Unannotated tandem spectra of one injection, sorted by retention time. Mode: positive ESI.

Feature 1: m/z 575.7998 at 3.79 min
110.0698:870 120.0787:461 136.0737:386 171.0738:491 189.0841:723 217.0791:984 229.1515:999 251.1472:467 263.1350:501 494.2283:415

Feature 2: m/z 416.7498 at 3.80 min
86.0960:98 120.0794:168 129.0996:143 142.0606:113 154.0818:120 188.0633:150 301.1479:999 302.1504:182 414.2298:938 415.2322:224

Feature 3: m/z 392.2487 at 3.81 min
86.0954:160 120.0788:999 121.0819:92 233.1614:173 245.1824:54

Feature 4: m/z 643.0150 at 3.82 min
136.0732:999 155.0792:315 175.1170:192 183.1465:325 211.1408:200 249.1559:592 268.1604:233 351.1967:318 464.7462:227 530.3320:223

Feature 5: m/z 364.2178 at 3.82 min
86.0952:59 120.0788:999 121.0818:81 146.1150:151 191.1149:181

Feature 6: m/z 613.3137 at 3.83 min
120.0787:545 156.0743:370 173.1258:788 201.1205:999 217.1302:344 219.1460:417 300.1874:389 337.2175:318 520.2803:888 521.2827:246

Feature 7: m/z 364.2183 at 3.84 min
86.0954:68 120.0790:999 121.0820:81 146.1154:141 191.1152:153

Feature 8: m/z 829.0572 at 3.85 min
120.0786:110 195.1101:101 226.1151:179 296.1566:99 323.1670:193 345.1727:290 395.2232:150 442.2232:999 443.2259:259 526.2610:120

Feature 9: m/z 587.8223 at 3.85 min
86.0954:829 110.0699:999 129.1003:889 136.0740:671 226.1157:932 251.1521:643 355.1572:820 519.3071:954 549.6381:874 549.9711:830

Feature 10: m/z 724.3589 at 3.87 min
86.0955:190 169.1315:529 197.1262:469 215.1360:239 233.1466:999 326.1668:676 475.2123:233 542.7430:277 543.2437:224 570.2833:215

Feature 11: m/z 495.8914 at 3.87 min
70.0646:489 86.0957:264 120.0793:394 129.0994:292 169.1313:999 197.1255:335 201.1210:192 217.1295:171 326.1677:158 394.1443:306

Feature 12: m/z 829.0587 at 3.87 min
120.0787:134 226.1153:177 323.1669:221 345.1725:306 358.1921:392 395.2230:159 442.2233:999 443.2261:238 526.2623:120 685.8154:108

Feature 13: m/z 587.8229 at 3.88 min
86.0956:963 110.0691:996 136.0746:818 173.1253:897 226.1160:965 244.0882:816 355.1577:999 519.3074:799 549.6377:937 549.9723:934

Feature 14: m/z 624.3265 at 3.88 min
110.0701:62 116.0689:107 171.0742:42 183.1472:42 189.0841:67 217.0786:132 477.9824:43 539.9987:107 622.0203:999

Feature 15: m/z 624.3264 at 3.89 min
110.0698:97 116.0691:171 171.0743:63 183.1468:50 189.0843:85 217.0792:170 251.1468:49 477.9818:46 539.9977:112 622.0198:999

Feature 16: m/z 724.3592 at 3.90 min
120.0793:269 169.1312:514 197.1261:530 233.1467:999 326.1666:693 327.1676:260 341.1777:285 475.2134:251 542.7428:276 570.2847:236

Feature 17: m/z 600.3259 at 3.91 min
70.0650:141 84.0791:144 86.0953:261 110.0694:300 120.0788:148 129.1002:999 136.0730:299 182.0806:168 185.1627:142 226.1520:350

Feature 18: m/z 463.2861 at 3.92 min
86.0956:211 120.0793:999 121.0824:91 191.1157:883 192.1190:119 219.1102:366 220.1132:51 233.1621:106 245.1833:199

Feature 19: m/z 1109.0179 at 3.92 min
183.1470:119 211.1417:189 212.1005:301 415.2290:735 416.2321:188 845.3999:121 950.9461:467 951.4479:417 951.9485:244 1109.0182:999

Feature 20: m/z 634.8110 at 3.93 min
136.0736:102 228.1320:95 233.1262:130 243.1061:111 279.1304:999 280.1337:174 357.1485:105 390.1717:75 470.2285:79 617.2950:89

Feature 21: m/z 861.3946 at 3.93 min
136.0739:192 157.0953:101 185.0899:241 253.1149:169 299.1354:406 327.1301:513 328.1331:123 350.1669:999 351.1703:225 426.1971:136

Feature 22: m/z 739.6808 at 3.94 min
146.0580:123 159.0896:189 183.1471:320 188.0683:999 189.0714:154 203.0636:124 205.0948:440 211.1417:215 212.1003:508 415.2288:243

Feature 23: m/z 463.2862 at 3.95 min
86.0956:215 120.0793:999 121.0823:93 191.1159:795 192.1189:111 219.1103:290 220.1133:42 233.1626:93 245.1832:164

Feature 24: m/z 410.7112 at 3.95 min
70.0650:141 120.0794:999 141.1005:141 162.0742:138 169.0951:160 217.1312:269 219.1466:512 245.1254:87 247.1414:285 259.1257:371

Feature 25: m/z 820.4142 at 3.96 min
217.1313:115 245.1259:87 247.1414:94 259.1261:999 260.1293:131 503.2442:334 504.2473:103 562.2954:92 574.2803:120 820.4141:157

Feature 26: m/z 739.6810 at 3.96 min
86.0957:135 159.0897:162 183.1470:327 188.0685:999 189.0721:125 205.0945:387 211.1420:182 212.1004:457 318.1777:126 415.2292:199

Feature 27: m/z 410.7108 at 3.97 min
70.0648:160 120.0791:999 141.0999:164 162.0741:124 169.0945:141 177.0522:142 217.1309:246 219.1464:482 247.1409:230 259.1247:261

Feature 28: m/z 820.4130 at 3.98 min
217.1310:117 245.1253:93 247.1410:99 259.1257:999 260.1285:134 406.1928:83 503.2437:308 504.2466:90 574.2793:107 820.4131:131

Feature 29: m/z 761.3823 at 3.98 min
269.1035:418 323.1674:538 380.1671:497 392.1878:999 410.1987:498 485.2332:491 640.3586:488 673.3311:441 682.3406:470 747.8607:414

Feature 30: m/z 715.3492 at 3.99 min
136.0739:527 233.1255:999 243.1055:158 261.1201:600 345.1406:410 357.1469:195 442.1912:877 443.1940:216 470.2290:165 617.2958:296

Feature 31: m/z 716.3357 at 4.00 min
136.0727:610 233.1235:999 243.1039:203 261.1176:688 345.1374:405 357.1448:220 442.1875:774 443.1910:234 470.2253:197 617.2914:265

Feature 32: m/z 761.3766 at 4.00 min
120.0779:448 244.1244:878 323.1645:575 392.1843:999 410.1952:448 485.2311:495 640.3534:427 673.3258:478 682.3370:478 747.8551:426

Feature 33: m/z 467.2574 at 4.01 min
70.0642:381 84.0430:310 84.0791:358 86.0951:475 110.0693:999 120.0779:507 129.0995:743 183.1453:258 231.1192:616 251.1494:333

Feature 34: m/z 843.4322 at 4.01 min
116.0686:443 136.0732:999 183.1449:355 211.1399:407 217.1181:530 235.1390:425 249.1542:420 340.1543:342 537.2905:331 638.3363:427

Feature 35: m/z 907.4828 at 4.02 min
217.1152:269 249.1545:172 344.1747:999 345.1766:163 562.2910:178 588.2902:857 589.2925:317 659.3264:265 905.4582:587 907.4731:142

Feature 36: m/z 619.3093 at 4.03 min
120.0760:860 204.1264:168 217.1252:346 219.1405:999 227.0938:470 245.1194:232 247.1346:579 326.1582:350 351.1883:260 539.9850:194

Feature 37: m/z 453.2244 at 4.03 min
70.0628:162 120.0759:999 169.0906:243 199.1000:206 217.1255:564 219.1407:516 227.0935:233 245.1194:316 247.1341:357 344.1685:192

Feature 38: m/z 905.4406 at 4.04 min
217.1249:110 227.0940:153 245.1185:106 344.1682:999 345.1710:181 562.2800:142 588.2791:669 589.2819:242 659.3141:208 905.4407:379

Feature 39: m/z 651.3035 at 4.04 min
120.0758:999 169.0901:194 199.0995:171 217.1249:314 219.1409:945 220.1433:156 227.0934:425 245.1190:200 247.1344:483 326.1584:166

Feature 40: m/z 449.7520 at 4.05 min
120.0751:999 126.0487:210 130.0436:779 147.0692:642 171.1409:757 195.1036:357 199.1347:561 217.1235:676 245.1168:471 342.1649:564

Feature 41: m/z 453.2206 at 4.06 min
120.0750:999 130.0433:359 147.0695:305 171.1413:309 199.1347:225 217.1234:538 219.1392:362 245.1159:277 247.1319:274 342.1654:177

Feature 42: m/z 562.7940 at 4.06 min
120.0751:162 171.1414:432 199.1345:408 217.1228:178 245.1029:999 246.1060:131 342.1652:341 427.2498:149 455.2439:288 472.2693:115

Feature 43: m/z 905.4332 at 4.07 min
217.1232:118 227.0921:161 245.1165:105 344.1654:999 345.1687:180 562.2758:117 588.2742:590 589.2769:204 659.3083:178 905.4316:258

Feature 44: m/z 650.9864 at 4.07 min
120.0750:999 169.0894:219 201.1137:237 217.1229:391 219.1387:820 227.0918:359 230.1028:539 245.1171:199 247.1324:454 337.2068:193

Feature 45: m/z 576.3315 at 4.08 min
86.0936:338 155.0765:258 183.1434:341 231.1629:386 342.1920:357 390.7172:570 391.2184:252 404.7137:999 405.2157:521 447.2574:243

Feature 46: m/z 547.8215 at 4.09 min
86.0940:222 183.1431:207 231.1629:242 240.1507:249 313.6824:486 314.1840:206 327.6798:251 362.2071:386 376.2043:999 376.7056:497

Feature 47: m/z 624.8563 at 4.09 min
169.1282:170 197.1224:98 229.1472:75 477.9735:40 539.9882:104 557.9979:42 622.0081:999 623.0110:158

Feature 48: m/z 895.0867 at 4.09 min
323.1613:423 392.1801:654 395.2164:225 410.1903:399 491.2449:312 526.2530:230 640.3456:999 641.3491:354 685.8009:216 883.4074:205

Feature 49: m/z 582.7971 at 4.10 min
70.0640:316 86.0956:319 110.0674:999 120.0758:326 129.0979:778 136.0713:365 187.1022:268 189.0807:560 217.0746:798 243.1622:635

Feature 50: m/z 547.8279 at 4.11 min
86.0948:269 183.1458:216 231.1652:242 240.1537:337 313.6861:574 314.1877:229 327.6832:262 362.2120:434 376.2083:999 376.7097:508

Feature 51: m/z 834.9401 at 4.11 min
136.0727:717 169.1300:230 181.0934:422 197.1246:241 229.1501:683 292.1229:999 421.1625:657 624.8636:334 625.3635:250 834.9396:667

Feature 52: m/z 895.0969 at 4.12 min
315.1388:369 323.1647:480 355.2266:635 392.1847:711 410.1956:390 491.2499:302 640.3524:999 641.3558:379 669.3571:351 768.4231:461

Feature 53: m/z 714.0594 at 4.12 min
129.0994:999 130.0626:266 159.0885:919 200.1351:295 231.1664:218 298.1119:216 620.8290:463 621.3305:293 677.3690:333 677.8723:310

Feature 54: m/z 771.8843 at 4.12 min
136.0725:492 147.0734:422 233.1236:555 256.1395:379 261.1184:357 262.0985:426 284.1339:401 399.1594:467 442.1873:716 545.2245:999

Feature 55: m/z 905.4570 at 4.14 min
227.0981:325 326.1644:365 330.1957:156 471.2139:154 491.2399:999 492.2426:278 570.2797:165 735.3552:701 736.3583:329 905.4568:404

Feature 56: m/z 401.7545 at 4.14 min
70.0642:158 110.0689:669 129.1000:212 166.0573:138 178.1304:235 183.1455:216 223.1510:836 251.1451:999 252.1479:161 364.2268:145

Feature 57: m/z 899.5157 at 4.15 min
227.0982:354 315.1386:211 326.1649:393 355.2271:309 392.1850:241 491.2399:999 640.3535:299 641.3557:195 735.3549:690 899.5150:203

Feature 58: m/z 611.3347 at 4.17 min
169.1301:164 197.1246:325 245.1086:999 246.1116:128 296.1907:332 342.1744:214 395.2574:172 455.2556:180 492.3075:98 583.3116:218

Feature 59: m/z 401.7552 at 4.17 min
110.0685:559 129.0993:454 166.0580:226 178.1303:174 223.1509:613 229.1495:228 234.1192:184 251.1448:999 364.2272:251 376.1904:160

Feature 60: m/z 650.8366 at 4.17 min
136.0728:676 183.1456:402 212.0986:766 217.1291:544 235.1390:584 245.1230:413 299.1284:442 337.2170:999 365.2104:779 430.2206:995

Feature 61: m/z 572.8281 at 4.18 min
110.0689:192 171.1457:249 199.1399:217 229.1500:999 230.1531:155 259.1237:507 342.1735:166 343.1546:240 455.2561:162 565.2976:206

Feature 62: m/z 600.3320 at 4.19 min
86.0949:161 120.0784:385 129.0998:256 132.0991:205 136.0729:999 183.1458:381 211.1404:191 244.1246:144 339.1960:275 591.3029:163

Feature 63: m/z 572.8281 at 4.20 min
120.0782:241 162.0725:205 171.1460:521 199.1402:524 217.1292:247 229.1503:726 245.1233:303 259.1235:999 342.1740:390 455.2565:310

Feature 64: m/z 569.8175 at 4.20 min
120.0785:196 171.1457:487 199.1401:460 217.1295:175 229.1506:353 245.1227:231 259.1236:999 342.1745:374 427.2620:163 455.2554:300

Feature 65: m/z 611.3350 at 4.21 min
120.0786:395 129.0984:178 136.0750:140 169.1292:175 173.1241:147 197.1254:198 245.1085:999 246.1113:145 296.1912:175 583.3123:146

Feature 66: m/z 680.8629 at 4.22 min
70.0644:52 110.0692:85 189.0836:84 217.0779:177 229.1504:999 230.1534:149 251.1455:67 316.1444:57 559.2242:53 672.3065:61

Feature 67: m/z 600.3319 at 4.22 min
86.0949:178 120.0783:430 129.0996:339 132.0995:202 136.0726:999 183.1458:397 211.1395:185 339.1958:229 568.3176:126 591.3029:124

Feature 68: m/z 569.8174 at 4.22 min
120.0785:245 129.0995:230 162.0730:211 171.1458:567 199.1407:506 245.1226:251 259.1235:999 264.1177:212 342.1752:464 455.2556:317

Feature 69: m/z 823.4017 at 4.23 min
120.0779:361 219.1288:395 295.1338:408 323.1641:765 392.1841:999 395.2206:366 410.1965:575 640.3527:460 673.3234:317 821.3925:411

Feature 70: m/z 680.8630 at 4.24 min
70.0643:56 110.0690:95 189.0832:84 217.0777:181 229.1503:999 230.1534:140 251.1453:71 316.1443:59 559.2252:52 672.3070:58

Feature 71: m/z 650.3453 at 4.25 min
136.0725:222 155.0782:94 183.1457:113 205.0930:115 249.1540:185 268.1601:87 302.1437:999 303.1448:191 351.1960:112 382.1331:108

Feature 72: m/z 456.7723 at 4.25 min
110.0702:313 120.0778:870 144.0623:999 161.0896:567 171.1461:555 199.1400:461 217.1293:500 245.1231:519 342.1743:552 455.2584:307

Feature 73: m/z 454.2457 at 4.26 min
110.0684:459 120.0783:639 144.0622:999 161.0897:523 171.1462:798 195.1088:402 199.1412:471 217.1306:422 320.0770:422 342.1709:546

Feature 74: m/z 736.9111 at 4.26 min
183.1460:363 197.1247:307 211.1389:389 216.0935:374 217.0777:433 245.1092:298 259.1231:999 583.3110:362 593.2942:389 706.3728:479

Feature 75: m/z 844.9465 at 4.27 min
183.1458:413 211.1402:614 216.0943:784 217.0777:999 234.1042:865 242.1451:534 347.1863:418 557.3182:889 615.3160:621 809.3631:421

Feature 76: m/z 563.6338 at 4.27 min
84.0427:243 86.0943:347 110.0693:330 129.0998:239 171.0733:218 183.1458:393 189.0833:282 211.1405:277 216.0938:677 217.0772:999

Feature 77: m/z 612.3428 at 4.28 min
120.0788:315 171.1469:725 199.1055:503 199.1402:999 227.0971:500 245.1236:328 342.1754:551 344.1749:705 455.2561:536 583.3121:736

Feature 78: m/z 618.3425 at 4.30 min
162.0728:157 169.1303:176 197.1245:350 259.1237:999 260.1272:146 296.1910:347 342.1748:205 395.2570:155 455.2562:173 583.3123:226

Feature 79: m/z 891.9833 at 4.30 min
136.0729:470 181.0936:283 197.1247:149 292.1236:809 342.2321:358 421.1633:615 681.4037:327 681.9049:251 730.3618:185 891.9836:999

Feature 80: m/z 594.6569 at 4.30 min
70.0644:150 86.0946:138 136.0730:999 169.1304:270 181.0933:523 183.1456:246 197.1242:173 275.0968:148 292.1238:608 421.1631:332

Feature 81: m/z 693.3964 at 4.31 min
110.0694:390 130.0462:490 147.0731:999 187.1401:936 243.1653:403 260.1548:639 267.1440:405 295.1377:500 565.2981:391 593.2919:638

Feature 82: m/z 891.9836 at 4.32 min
136.0730:642 169.1302:217 181.0938:410 197.1246:207 292.1237:982 342.2321:401 421.1634:701 681.4045:366 681.9059:268 891.9840:999

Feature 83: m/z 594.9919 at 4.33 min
86.0949:124 132.0992:119 136.0729:999 169.1301:284 181.0933:486 183.1450:201 197.1248:166 275.0977:142 292.1241:544 421.1628:222

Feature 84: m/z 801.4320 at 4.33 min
130.0469:367 147.0735:999 183.1456:303 211.1400:454 217.0782:212 260.1557:925 324.2227:222 470.2889:806 615.3173:299 615.8180:225

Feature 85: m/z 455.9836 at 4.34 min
70.0637:277 119.0466:127 120.0782:234 129.1002:135 136.0732:999 169.1315:238 181.0937:307 197.1240:129 292.1232:250 424.1840:158

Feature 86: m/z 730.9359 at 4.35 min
169.1298:999 197.1241:787 510.7912:314 559.3168:368 559.8182:274 615.8573:462 616.3581:378 672.3983:276 672.8992:251 730.9362:653

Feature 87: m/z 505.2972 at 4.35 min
86.0946:195 120.0779:373 144.0622:999 161.0883:759 169.1305:621 197.1232:812 245.1208:216 296.1910:659 342.1725:370 395.2558:452

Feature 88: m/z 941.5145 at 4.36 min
136.0725:309 181.0931:191 292.1228:558 421.1626:471 441.2972:204 730.3603:175 730.9359:190 825.9344:174 826.4357:156 941.5153:999

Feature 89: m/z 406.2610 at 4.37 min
86.0948:174 120.0781:999 121.0813:94 146.1141:207 233.1596:250 259.1962:59

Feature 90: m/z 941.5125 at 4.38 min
136.0721:411 181.0927:245 292.1221:658 421.1616:516 441.2961:225 730.3586:190 730.9340:203 825.9325:186 826.4338:173 941.5129:999

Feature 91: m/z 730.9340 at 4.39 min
169.1295:999 197.1238:734 231.1646:213 510.7903:293 511.2921:190 559.3156:322 559.8170:230 615.8563:334 616.3571:288 730.9347:453

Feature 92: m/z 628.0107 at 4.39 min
86.0945:245 136.0723:999 169.1293:269 181.0928:543 183.1448:233 197.1236:210 231.1649:323 275.0961:170 292.1220:718 421.1611:325

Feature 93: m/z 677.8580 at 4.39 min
150.0546:409 171.1454:708 199.1039:318 199.1394:999 227.0969:716 342.1732:372 455.2544:434 475.2116:293 583.3089:742 584.3112:333

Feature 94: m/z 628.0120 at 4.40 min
86.0947:412 136.0725:999 181.0932:565 183.1454:883 211.1394:579 292.1224:759 342.2312:617 343.1539:417 565.2957:433 593.2906:657

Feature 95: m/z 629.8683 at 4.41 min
86.0947:367 136.0726:999 181.0932:513 183.1452:812 211.1397:525 292.1229:694 342.2310:571 343.1535:380 565.2957:396 593.2896:616

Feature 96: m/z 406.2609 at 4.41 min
86.0954:157 120.0781:999 121.0816:140 129.0987:82 146.1138:206 233.1595:231 251.1458:56 259.1937:41

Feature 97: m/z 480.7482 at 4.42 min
86.0947:122 120.0777:256 129.0989:175 136.0723:999 137.0752:115 181.0930:284 191.1126:219 192.1160:135 292.1219:215 457.7222:130

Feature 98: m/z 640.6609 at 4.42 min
86.0951:66 129.0999:99 136.0726:999 137.0748:65 147.0403:65 169.1299:120 181.0934:353 197.1232:78 275.0960:64 292.1219:175

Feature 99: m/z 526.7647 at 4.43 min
120.0781:999 166.0826:360 169.0936:188 199.1037:245 217.1290:475 219.1445:435 227.0979:519 245.1234:384 247.1388:290 471.2130:170

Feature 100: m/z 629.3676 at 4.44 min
86.0948:403 136.0729:999 181.0937:547 183.1457:879 211.1398:565 292.1228:638 342.2318:608 343.1536:483 565.2975:448 593.2915:669

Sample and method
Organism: Mus musculus
Acquired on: impact
Method: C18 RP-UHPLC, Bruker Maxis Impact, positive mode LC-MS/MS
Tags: GNPS, Metabolomics, mus musculus
MassIVE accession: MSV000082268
